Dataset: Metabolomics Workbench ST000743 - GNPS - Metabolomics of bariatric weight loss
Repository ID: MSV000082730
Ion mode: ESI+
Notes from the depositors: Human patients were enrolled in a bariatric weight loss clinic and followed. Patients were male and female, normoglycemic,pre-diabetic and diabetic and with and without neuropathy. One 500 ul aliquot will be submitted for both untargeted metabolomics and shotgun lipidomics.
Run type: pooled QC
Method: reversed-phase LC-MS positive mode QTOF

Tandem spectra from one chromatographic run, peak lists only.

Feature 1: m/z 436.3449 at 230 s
strong (>30%): 436.347
medium (5-30%): 149.023 377.126 391.288 419.318
weak (<5%): 71.082 88.111 167.030 251.058 261.047 278.205 279.158 279.180 335.262 395.106 395.286 418.373 419.383

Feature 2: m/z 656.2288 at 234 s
strong (>30%): 656.229
medium (5-30%): 266.176 597.433 639.311
weak (<5%): 177.128 309.043 371.100 400.988 445.110 473.424 561.087 583.243 596.391 596.416 597.395 603.488 620.413 639.357

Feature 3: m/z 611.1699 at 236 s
strong (>30%): 223.065 266.997 355.072 371.100
medium (5-30%): 171.082 281.050 301.145 341.020 356.072 371.122 413.274 465.323 551.259 551.333 551.386 558.493 593.165 594.375

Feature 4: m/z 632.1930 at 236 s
strong (>30%): 357.069 373.099 375.100 632.192
medium (5-30%): 225.062 283.048 343.020 355.073 358.072 359.068 371.104 372.104 374.101 433.087 447.126 449.116 597.162 615.171

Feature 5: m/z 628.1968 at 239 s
strong (>30%): 355.071 371.102 445.124 628.201
medium (5-30%): 207.030 223.066 266.999 281.053 297.080 341.023 429.091 593.155 611.195 611.300
weak (<5%): 241.075 324.981 389.116 546.364

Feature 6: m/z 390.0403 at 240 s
strong (>30%): 129.050 149.015 263.229 297.277 329.306 355.287 371.887 372.347 373.266 373.306
medium (5-30%): 59.056 289.290 373.336

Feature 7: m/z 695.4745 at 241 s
strong (>30%): 219.174 580.542 695.473
medium (5-30%): 460.274 678.433 678.459
weak (<5%): 242.111 408.251 413.276 415.277 416.271 579.533 622.392

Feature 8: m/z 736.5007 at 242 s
strong (>30%): 736.506
medium (5-30%): 413.271
weak (<5%): 59.063 184.071 308.094 346.297 391.296 457.350 458.365 458.388 618.177 621.487 676.183 676.374 683.576 718.606

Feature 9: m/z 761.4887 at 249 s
strong (>30%): 219.174 761.488
medium (5-30%): 744.465
weak (<5%): 179.107 184.072 632.330 688.405 701.402 743.546

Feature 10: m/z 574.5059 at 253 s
strong (>30%): 149.023 205.086 279.161 419.426 437.437 465.431 539.463 557.473
medium (5-30%): 401.421 521.451
weak (<5%): 171.137 241.227 255.233 279.252 283.267 296.185 297.276 339.332

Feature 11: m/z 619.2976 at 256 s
strong (>30%): 619.297
medium (5-30%): 589.287
weak (<5%): 117.010 339.251 361.161 417.226 533.235 563.230

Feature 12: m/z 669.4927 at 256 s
strong (>30%): 669.497
medium (5-30%): 486.432 610.427
weak (<5%): 652.520 667.359

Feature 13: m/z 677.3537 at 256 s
strong (>30%): 617.189 677.352
medium (5-30%): 59.063 617.448
weak (<5%): 557.177 558.168 579.525 579.549 616.190 617.245 617.386 617.416 619.406 659.490

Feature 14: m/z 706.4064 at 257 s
strong (>30%): 706.408
medium (5-30%): 88.112
weak (<5%): 184.069 315.255 316.201 413.263 427.291 428.280 643.463 646.327 646.405 648.496 648.540 671.507 689.420 689.489 689.519 689.552

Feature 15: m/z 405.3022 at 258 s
strong (>30%): 149.024 405.306
medium (5-30%): 57.073 71.087 261.150
weak (<5%): 59.062 85.103 109.094 113.135 127.146 167.038 275.170 279.155 293.176 300.956 301.134 386.924 388.343

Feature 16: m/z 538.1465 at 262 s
strong (>30%): 207.032 223.064 281.051 521.123 538.148
medium (5-30%): 225.045 297.081 299.062 397.367 480.262 503.110
weak (<5%): 209.013 265.023 520.378

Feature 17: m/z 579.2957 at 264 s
strong (>30%): 301.142
medium (5-30%): 561.487 562.496 579.297
weak (<5%): 543.482 544.485

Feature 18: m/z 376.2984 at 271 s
strong (>30%): 376.294
medium (5-30%): 256.968 267.266 341.298 341.314 359.322
weak (<5%): 88.117 341.234

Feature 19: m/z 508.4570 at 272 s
strong (>30%): 491.436 508.459
medium (5-30%): 88.112 118.119 385.375
weak (<5%): 89.059 118.086 133.080 133.089 169.194 177.109 195.126 230.249 239.149 473.429 491.477

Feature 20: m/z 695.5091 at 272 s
strong (>30%): 695.514
medium (5-30%): 512.447 580.541 636.440
weak (<5%): 146.984 490.466 660.462 678.504

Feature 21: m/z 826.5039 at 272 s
strong (>30%): 808.584 826.507
medium (5-30%): 184.074 391.288 419.320
weak (<5%): 185.075 377.095 435.409 608.314

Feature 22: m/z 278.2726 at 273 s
strong (>30%): 149.024 158.011
medium (5-30%): 98.975 121.028 123.074 159.002 205.079 205.091 218.079 243.116 261.170 261.235
weak (<5%): 93.034 99.981 218.033

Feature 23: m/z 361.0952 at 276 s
strong (>30%): 361.096
medium (5-30%): 147.015 157.098 164.079 215.139 223.054 240.988 249.066 279.112 301.150 302.134 305.035
weak (<5%): 156.962 159.070 163.080 229.004 301.033 302.145

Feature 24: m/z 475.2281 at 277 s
strong (>30%): 419.166 475.228
medium (5-30%): 417.164 418.164
weak (<5%): 147.023 147.117 149.026 165.030 307.043 335.173 361.094 362.095 362.206 363.098 418.250 419.263

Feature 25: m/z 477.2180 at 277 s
strong (>30%): 335.180 361.099 417.162
medium (5-30%): 215.143 223.052 271.208 279.116 305.036 477.217
weak (<5%): 159.080 213.164 243.175

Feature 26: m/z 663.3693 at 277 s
strong (>30%): 663.373
medium (5-30%): 184.075 185.081 401.999 478.053 490.061 509.186 540.073 565.232 565.265 605.304 605.332 607.401 621.309 621.332 622.316 643.298
weak (<5%): 607.377

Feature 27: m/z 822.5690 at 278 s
strong (>30%): 804.560 822.569
medium (5-30%): 184.074
weak (<5%): 639.495 763.487

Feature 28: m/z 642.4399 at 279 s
strong (>30%): 625.325
medium (5-30%): 512.196 513.198 569.256 625.407
weak (<5%): 385.292 456.129 505.352 511.183 568.261 624.320 642.438

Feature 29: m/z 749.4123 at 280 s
strong (>30%): 129.101 749.406
medium (5-30%): 87.056 184.072 621.319 643.295
weak (<5%): 128.120 128.955 129.064 129.138 509.187 622.301 708.231 708.282 719.264 719.291 731.441 732.504

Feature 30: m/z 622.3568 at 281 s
strong (>30%): 454.129 509.187 510.190 566.253
medium (5-30%): 215.143 223.052 224.055 271.206 272.210 279.115 280.118 335.178 336.182 398.066 433.156 434.159 453.124 565.250

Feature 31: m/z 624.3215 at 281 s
strong (>30%): 624.321
medium (5-30%): 511.191 512.194 568.257
weak (<5%): 223.051 224.056 225.058 272.209 280.121 281.120 336.181 337.182 338.186 454.127 455.131 456.130 510.188 567.252

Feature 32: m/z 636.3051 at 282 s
strong (>30%): 621.314
medium (5-30%): 509.168 526.477 565.272 601.449 619.274

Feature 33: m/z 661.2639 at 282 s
strong (>30%): 184.073 661.271

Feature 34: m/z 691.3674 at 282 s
strong (>30%): 691.366
medium (5-30%): 71.062
weak (<5%): 184.071 301.134 413.271 640.770 640.793 689.125 689.162

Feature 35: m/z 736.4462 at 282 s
strong (>30%): 116.143 736.441
medium (5-30%): 621.305 623.320
weak (<5%): 115.085 184.074 621.337 622.315 676.424 719.518

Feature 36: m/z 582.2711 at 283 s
strong (>30%): 565.251
medium (5-30%): 279.118 335.179 413.328 431.338 453.122 509.186 565.412 582.264
weak (<5%): 223.052 271.207

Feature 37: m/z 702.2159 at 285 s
strong (>30%): 355.072 371.103 429.091 445.122 702.218
medium (5-30%): 223.064 267.000 281.052 297.083 341.019 667.181
weak (<5%): 207.032 315.095 519.142 643.293 644.299 651.153 685.194

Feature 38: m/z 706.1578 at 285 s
strong (>30%): 343.019 357.071 358.070 359.070 371.105 372.102 373.101 374.101 375.102 431.090 432.089 433.088 447.123 448.122 449.121 671.177
medium (5-30%): 283.050 356.072

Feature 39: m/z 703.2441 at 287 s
strong (>30%): 355.070 356.072 371.102 372.103 429.089 430.091 445.122 446.120 643.294 668.181
medium (5-30%): 223.063 224.064 266.998 281.051 282.053 297.083 341.018 342.019

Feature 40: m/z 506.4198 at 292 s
strong (>30%): 88.113 506.420
medium (5-30%): 399.127 446.372
weak (<5%): 88.083 116.138 116.147 339.345 377.091 418.377 433.158 465.323 489.289 489.320 489.389 504.827

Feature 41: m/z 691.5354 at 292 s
strong (>30%): 413.267 691.540
medium (5-30%): 184.073 301.141

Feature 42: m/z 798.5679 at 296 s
strong (>30%): 780.558 798.569
medium (5-30%): 184.073 391.285

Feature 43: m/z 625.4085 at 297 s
strong (>30%): 105.070
medium (5-30%): 59.064 505.366 519.333 590.535

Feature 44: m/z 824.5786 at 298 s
strong (>30%): 806.576 824.583
medium (5-30%): 184.072

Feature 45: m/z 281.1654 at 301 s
strong (>30%): 149.024 150.027 151.028
medium (5-30%): 122.033 206.090 207.090 281.169
weak (<5%): 121.028 123.031 205.084

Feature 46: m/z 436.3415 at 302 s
strong (>30%): 149.022 391.285 419.316 436.346
medium (5-30%): 85.103 127.152 217.056 275.164 293.170 377.120 395.090 406.228
weak (<5%): 71.089 167.037 279.154 377.146 419.166 419.342

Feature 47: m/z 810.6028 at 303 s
strong (>30%): 792.590 810.596
medium (5-30%): 184.073 752.536
weak (<5%): 550.499 750.468 750.495 752.499 774.523 775.520 792.537 792.666

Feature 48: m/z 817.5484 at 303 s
strong (>30%): 688.393 817.553
medium (5-30%): 219.175 576.278 632.342 744.458 800.522
weak (<5%): 163.112 184.075 470.224 526.286 638.451 697.497 697.531 713.472 713.497 757.533 759.582

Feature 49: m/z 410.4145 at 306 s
strong (>30%): 59.062 149.026 150.025 393.291
medium (5-30%): 121.027 132.145 145.096 151.029 168.038 229.159 375.360 380.285
weak (<5%): 350.742 393.375

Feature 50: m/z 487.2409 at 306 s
strong (>30%): 417.160 487.242
medium (5-30%): 147.018 361.105
weak (<5%): 147.116 165.032 210.990 215.089

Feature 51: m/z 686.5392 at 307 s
strong (>30%): 279.158 391.285 638.459 675.548 686.532
medium (5-30%): 149.023 167.032 184.073 205.086 514.461
weak (<5%): 261.145 408.317 474.478 492.484 638.500 676.531

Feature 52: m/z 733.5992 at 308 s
strong (>30%): 675.548
medium (5-30%): 184.074 733.597

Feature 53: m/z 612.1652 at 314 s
strong (>30%): 281.051 297.084 355.071 595.144 612.166
medium (5-30%): 207.033 223.064 299.062 373.083
weak (<5%): 266.992 267.010 353.949 371.101 505.078

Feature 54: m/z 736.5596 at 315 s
strong (>30%): 678.508 736.560
medium (5-30%): 184.073
weak (<5%): 540.471 664.471

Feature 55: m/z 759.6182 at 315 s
strong (>30%): 701.564
medium (5-30%): 184.074 759.611

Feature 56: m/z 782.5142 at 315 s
strong (>30%): 184.072 564.344 764.567 782.509
medium (5-30%): 217.160 219.176 260.165 303.173 346.172 665.481 724.546
weak (<5%): 541.456 541.492 664.472 723.458 723.485 723.533 764.606

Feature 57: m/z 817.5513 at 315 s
strong (>30%): 219.174 564.345 782.514 817.553
medium (5-30%): 217.158 260.165 346.179 632.336 688.400 744.461
weak (<5%): 163.111 508.277 576.271 759.581

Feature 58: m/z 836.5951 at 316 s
strong (>30%): 778.534 836.604
medium (5-30%): 184.072 576.512 818.600
weak (<5%): 429.370 575.510

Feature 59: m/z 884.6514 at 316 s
strong (>30%): 808.590 826.600
medium (5-30%): 184.074 701.584 724.553
weak (<5%): 723.539 822.498

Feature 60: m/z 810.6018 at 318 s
strong (>30%): 810.600
medium (5-30%): 184.073 792.598
weak (<5%): 624.504 723.522 723.559 725.547 739.548 751.490 752.538 793.544

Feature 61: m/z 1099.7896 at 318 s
strong (>30%): 723.546 1099.795
medium (5-30%): 664.476 724.551
weak (<5%): 540.454 540.478 654.452 665.464 775.489 1039.433 1079.964

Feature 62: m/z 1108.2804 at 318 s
strong (>30%): 723.546 1108.293
medium (5-30%): 540.479 664.468 707.573 724.555 725.564
weak (<5%): 541.503 664.439 724.511 725.521 739.514 740.519 1050.803 1077.321 1078.304

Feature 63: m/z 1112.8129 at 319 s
strong (>30%): 723.547 724.552 1112.812
medium (5-30%): 541.476 664.478 666.493 1081.778 1081.811
weak (<5%): 540.484 664.453 665.463 665.474 701.558 725.551 800.501 800.547 1082.312 1082.782

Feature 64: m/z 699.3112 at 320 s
strong (>30%): 516.475 640.470
weak (<5%): 119.085 146.981 184.077 421.330 601.525 654.432 654.469

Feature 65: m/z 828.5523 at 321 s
strong (>30%): 184.073 810.603
weak (<5%): 683.453

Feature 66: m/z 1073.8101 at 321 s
strong (>30%): 723.549 1073.825
medium (5-30%): 540.478 664.459 664.495 724.549
weak (<5%): 643.336 724.531 1003.675

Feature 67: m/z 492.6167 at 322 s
strong (>30%): 102.128
medium (5-30%): 391.288
weak (<5%): 59.064 60.082 100.111 101.105 149.019 149.029 293.231 419.228 475.294 475.421

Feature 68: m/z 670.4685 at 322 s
strong (>30%): 653.446 670.473
medium (5-30%): 119.086 533.380
weak (<5%): 385.296 413.331 519.372

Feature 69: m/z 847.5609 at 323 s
strong (>30%): 847.570
medium (5-30%): 552.348 770.518 830.532
weak (<5%): 184.073 219.176 662.352 664.497 718.418 723.541 774.478 787.468 787.543 788.491 788.533 789.649 798.513 844.853

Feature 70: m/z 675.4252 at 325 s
strong (>30%): 184.073 675.428
weak (<5%): 616.175 617.175

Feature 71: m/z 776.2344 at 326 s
strong (>30%): 355.072 371.103 429.091 445.123 776.238
medium (5-30%): 223.064 266.999 281.052 297.083 341.019 503.111 519.139 741.201
weak (<5%): 207.032 221.084 389.112 415.037 725.170

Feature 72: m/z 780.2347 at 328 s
strong (>30%): 184.073 780.235
medium (5-30%): 357.070 372.103 373.100 374.102 431.088 447.119 745.197
weak (<5%): 283.049 355.072 356.071 358.070 371.102 375.099 449.119 505.108 507.107

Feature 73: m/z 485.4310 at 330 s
strong (>30%): 485.434
medium (5-30%): 59.062 452.365
weak (<5%): 450.428 467.362 467.435 468.410

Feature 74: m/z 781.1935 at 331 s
strong (>30%): 184.072 781.198
medium (5-30%): 185.075
weak (<5%): 357.071 358.068 373.100
